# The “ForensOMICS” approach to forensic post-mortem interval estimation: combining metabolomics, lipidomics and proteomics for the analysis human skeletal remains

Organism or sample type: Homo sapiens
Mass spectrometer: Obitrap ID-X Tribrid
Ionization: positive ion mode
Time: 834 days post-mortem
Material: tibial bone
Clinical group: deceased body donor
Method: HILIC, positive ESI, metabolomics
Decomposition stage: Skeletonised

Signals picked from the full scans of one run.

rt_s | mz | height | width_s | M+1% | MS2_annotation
106 | 640.534 | 7.4e6 | 6 | 37 |
106 | 612.503 | 5.9e6 | 5 | 39 |
106 | 568.477 | 5.1e6 | 6 | 33 |
106 | 596.508 | 4.9e6 | 5 | 36 |
106 | 438.378 | 4.2e6 | 5 | 27 |
106 | 524.451 | 3.3e6 | 5 | - |
106 | 394.352 | 3.0e6 | 5 | 24 |
106 | 377.326 | 2.1e6 | 5 | 20 |
106 | 333.299 | 2.0e6 | 5 | 19 |
106 | 424.363 | 2.0e6 | 5 | 22 |
106 | 350.326 | 1.6e6 | 5 | 21 |
106 | 307.247 | 1.3e6 | 5 | 19 |
106 | 380.337 | 1.3e6 | 5 | 19 |
106 | 496.420 | 1.0e6 | 6 | 29 |
106 | 540.445 | 1.0e6 | 5 | - |
106 | 452.394 | 1.0e6 | 6 | 31 |
106 | 319.283 | 1.0e6 | 5 | 20 |
106 | 363.310 | 9.0e5 | 5 | - |
106 | 614.446 | 8.9e5 | 6 | 63 |
106 | 636.458 | 8.7e5 | 6 | 66 |
106 | 658.472 | 8.2e5 | 6 | 68 |
106 | 336.310 | 7.2e5 | 5 | 16 |
106 | 680.986 | 6.6e5 | 5 | - |
106 | 622.442 | 6.3e5 | 7 | 67 |
106 | 203.091 | 5.6e5 | 5 | - |
106 | 151.096 | 5.6e5 | 6 | - |
106 | 157.049 | 5.4e5 | 5 | - |
106 | 526.393 | 5.4e5 | 10 | - |
106 | 556.403 | 5.3e5 | 6 | 63 |
106 | 592.934 | 5.0e5 | 6 | - |
106 | 305.268 | 4.9e5 | 5 | - |
106 | 443.334 | 4.8e5 | 2 | - |
106 | 702.999 | 4.6e5 | 6 | - |
106 | 487.360 | 4.5e5 | 3 | - |
106 | 291.252 | 4.2e5 | 5 | - |
106 | 578.918 | 4.1e5 | 4 | - |
106 | 452.357 | 3.9e5 | 4 | - |
106 | 421.351 | 3.8e5 | 5 | - |
106 | 645.491 | 3.7e5 | 5 | - |
106 | 644.958 | 3.4e5 | 8 | - |
106 | 336.325 | 3.3e5 | 5 | - |
106 | 733.544 | 3.1e5 | 4 | - |
107 | 277.127 | 6.7e5 | 5 | - | Triethyl citrate, C12H20O7 [M+H]+
107 | 496.383 | 3.7e5 | 6 | 35 |
108 | 688.482 | 3.1e5 | 6 | - |
108 | 816.638 | 1.6e7 | 5 | 45 |
108 | 772.612 | 1.4e7 | 5 | 40 |
108 | 728.586 | 1.1e7 | 5 | 40 |
108 | 744.581 | 9.3e6 | 3 | 40 |
108 | 700.555 | 8.2e6 | 5 | 37 |
108 | 656.529 | 6.1e6 | 5 | 39 |
108 | 526.430 | 4.4e6 | 5 | 20 |
108 | 482.404 | 4.0e6 | 5 | 27 |
108 | 570.456 | 3.8e6 | 3 | 31 |
108 | 512.414 | 2.6e6 | 3 | 23 |
108 | 468.388 | 2.2e6 | 5 | 30 |
108 | 556.440 | 2.0e6 | 4 | 22 |
108 | 249.205 | 1.4e6 | 3 | - |
108 | 474.862 | 1.2e6 | 4 | - |
108 | 769.543 | 7.3e5 | 3 | - |
108 | 628.498 | 7.0e5 | 4 | 35 |
108 | 584.472 | 6.6e5 | 5 | - |
108 | 644.456 | 6.5e5 | 5 | - |
108 | 300.289 | 6.4e5 | 4 | - |
108 | 702.498 | 6.1e5 | 6 | - |
108 | 600.430 | 6.0e5 | 5 | - |
108 | 578.416 | 5.8e5 | 6 | - |
108 | 724.511 | 5.2e5 | 6 | 63 |
108 | 672.524 | 5.1e5 | 5 | 44 |
108 | 328.320 | 5.0e5 | 5 | - |
108 | 688.984 | 4.8e5 | 2 | - |
108 | 768.536 | 4.6e5 | 2 | 48 |
108 | 791.554 | 4.6e5 | 4 | 47 |
108 | 540.409 | 4.5e5 | 6 | 35 |
108 | 666.469 | 4.3e5 | 6 | 67 |
108 | 672.488 | 3.9e5 | 5 | 42 |
108 | 746.524 | 3.9e5 | 6 | 98 |
108 | 760.575 | 3.7e5 | 6 | - |
108 | 584.435 | 3.7e5 | 5 | - |
108 | 628.462 | 3.6e5 | 5 | - |
108 | 488.357 | 3.4e5 | 3 | - |
108 | 563.402 | 3.4e5 | 3 | - |
109 | 505.389 | 2.0e7 | 8 | 55 |
109 | 860.664 | 1.7e7 | 4 | 51 |
109 | 904.690 | 1.6e7 | 5 | 49 |
109 | 948.716 | 1.2e7 | 6 | 53 |
109 | 483.375 | 9.8e6 | 7 | 55 |
109 | 788.607 | 8.9e6 | 4 | 49 |
109 | 832.633 | 8.0e6 | 5 | 54 |
109 | 992.743 | 8.0e6 | 8 | 58 |
109 | 614.482 | 2.9e6 | 4 | 40 |
109 | 600.466 | 1.4e6 | 3 | 31 |
109 | 644.492 | 8.3e5 | 4 | - |
109 | 659.512 | 7.2e5 | 3 | 26 |
109 | 293.195 | 6.6e5 | 4 | - | C14H29O6+
109 | 716.550 | 4.3e5 | 5 | - |
109 | 710.495 | 3.7e5 | 4 | - |
109 | 532.383 | 3.4e5 | 4 | - |
110 | 876.659 | 7.1e6 | 7 | 50 |
110 | 173.461 | 9.0e5 | 6 | - |
110 | 921.689 | 2.9e6 | 8 | - |
110 | 702.534 | 9.9e5 | 7 | 32 |
110 | 173.458 | 9.8e5 | 3 | - |
110 | 453.416 | 6.4e5 | 5 | 37 |
111 | 469.360 | 4.7e6 | 8 | 21 |
111 | 395.363 | 3.1e6 | 4 | 22 |
111 | 658.508 | 1.6e6 | 4 | - |
111 | 496.875 | 9.8e5 | 7 | 54 |
111 | 475.364 | 4.5e5 | 4 | - |
111 | 228.195 | 7.2e5 | 5 | - |
111 | 460.847 | 6.7e5 | 7 | 41 |
114 | 549.414 | 4.5e7 | 4 | 61 |
114 | 527.401 | 3.6e7 | 8 | 55 |
114 | 703.506 | 1.5e7 | 4 | 33 |
114 | 491.373 | 1.4e7 | 8 | 56 |
114 | 725.519 | 1.4e7 | 4 | 80 |
114 | 747.532 | 1.0e7 | 4 | 81 |
114 | 689.490 | 7.2e6 | 4 | 74 |
114 | 920.685 | 6.6e6 | 8 | - |
114 | 964.712 | 6.5e6 | 4 | 53 |
114 | 668.481 | 2.9e6 | 4 | 10 |
114 | 469.862 | 2.7e6 | 8 | - |
114 | 705.010 | 1.8e6 | 4 | - |
114 | 922.691 | 1.0e6 | 8 | - |
114 | 540.902 | 9.6e5 | 3 | 46 |
114 | 746.560 | 8.3e5 | 7 | - |
114 | 482.860 | 7.8e5 | 6 | - |
114 | 518.888 | 6.8e5 | 8 | 43 |
114 | 519.041 | 6.0e5 | 6 | - |
114 | 688.518 | 5.8e5 | 7 | - |
114 | 790.586 | 5.3e5 | 4 | - |
114 | 732.545 | 5.3e5 | 8 | - |
114 | 776.571 | 3.9e5 | 4 | - |
114 | 513.386 | 1.9e7 | 4 | 55 |
114 | 770.548 | 2.6e6 | 6 | 12 |
114 | 771.050 | 9.7e5 | 6 | - |
114 | 504.873 | 5.4e5 | 4 | - |
114 | 563.917 | 3.9e5 | 4 | - |
115 | 173.461 | 1.9e6 | 3 | - |
116 | 526.886 | 4.3e5 | 6 | - |
116 | 593.440 | 6.9e7 | 4 | 67 |
116 | 571.427 | 4.8e7 | 5 | 64 |
116 | 557.412 | 3.2e7 | 4 | 61 |
116 | 535.399 | 2.8e7 | 5 | 54 |
116 | 769.545 | 7.1e6 | 6 | 83 |
116 | 711.503 | 5.6e6 | 6 | 89 |
116 | 733.516 | 5.2e6 | 5 | 68 |
116 | 791.558 | 4.5e6 | 6 | 81 |
116 | 755.529 | 3.8e6 | 4 | 93 |
116 | 813.571 | 3.4e6 | 4 | 91 |
116 | 548.392 | 3.1e6 | 4 | 63 |
116 | 836.085 | 2.2e6 | 4 | 23 |
116 | 563.067 | 2.1e6 | 4 | 23 |
116 | 533.717 | 2.0e6 | 3 | 78 |
116 | 578.411 | 1.1e6 | 4 | - |
116 | 524.373 | 9.3e5 | 4 | 100 |
116 | 584.927 | 7.8e5 | 4 | 69 |
116 | 562.914 | 7.3e5 | 4 | - |
116 | 519.375 | 6.3e5 | 3 | - |
116 | 820.596 | 4.8e5 | 3 | - |
116 | 477.357 | 4.3e5 | 4 | 48 |
116 | 614.940 | 3.3e5 | 11 | - |
117 | 548.899 | 6.3e5 | 6 | - |
118 | 637.467 | 1.1e8 | 3 | 70 |
118 | 615.453 | 8.4e7 | 4 | 68 |
118 | 579.425 | 4.8e7 | 3 | 61 |
118 | 835.584 | 2.5e6 | 4 | 44 |
118 | 777.542 | 2.4e6 | 4 | 106 |
118 | 563.402 | 1.9e6 | 4 | 55 |
118 | 799.555 | 1.8e6 | 4 | 96 |
118 | 857.597 | 1.7e6 | 4 | 86 |
118 | 577.742 | 1.7e6 | 4 | 103 |
118 | 821.569 | 1.6e6 | 3 | 88 |
118 | 879.610 | 1.5e6 | 3 | 116 |
118 | 539.048 | 1.2e6 | 4 | 89 |
118 | 607.094 | 1.1e6 | 3 | 110 |
118 | 901.623 | 1.1e6 | 2 | 83 |
118 | 568.399 | 9.6e5 | 3 | 80 |
118 | 843.581 | 8.9e5 | 3 | 115 |
118 | 543.396 | 8.4e5 | 3 | 57 |
118 | 757.034 | 7.1e5 | 3 | - |
118 | 606.941 | 6.1e5 | 6 | - |
118 | 499.371 | 5.7e5 | 6 | - |
118 | 651.482 | 4.8e5 | 4 | 89 |
118 | 570.911 | 4.5e5 | 4 | - |
118 | 629.468 | 4.1e5 | 7 | - |
118 | 675.474 | 3.6e5 | 2 | - |
118 | 601.438 | 4.5e7 | 3 | 63 |
118 | 173.459 | 1.7e6 | 4 | - |
118 | 592.418 | 1.4e6 | 4 | 152 |
118 | 553.724 | 9.6e5 | 4 | 92 |
118 | 628.953 | 6.6e5 | 4 | 66 |
118 | 673.494 | 6.3e5 | 2 | - |
118 | 521.383 | 5.4e5 | 7 | 65 |
118 | 583.074 | 5.3e5 | 4 | 115 |
118 | 636.444 | 4.5e5 | 3 | 100 |
118 | 592.926 | 4.1e5 | 7 | - |
118 | 695.508 | 4.0e5 | 3 | - |
118 | 923.636 | 3.5e5 | 3 | 176 |
119 | 659.480 | 8.3e7 | 3 | 71 |
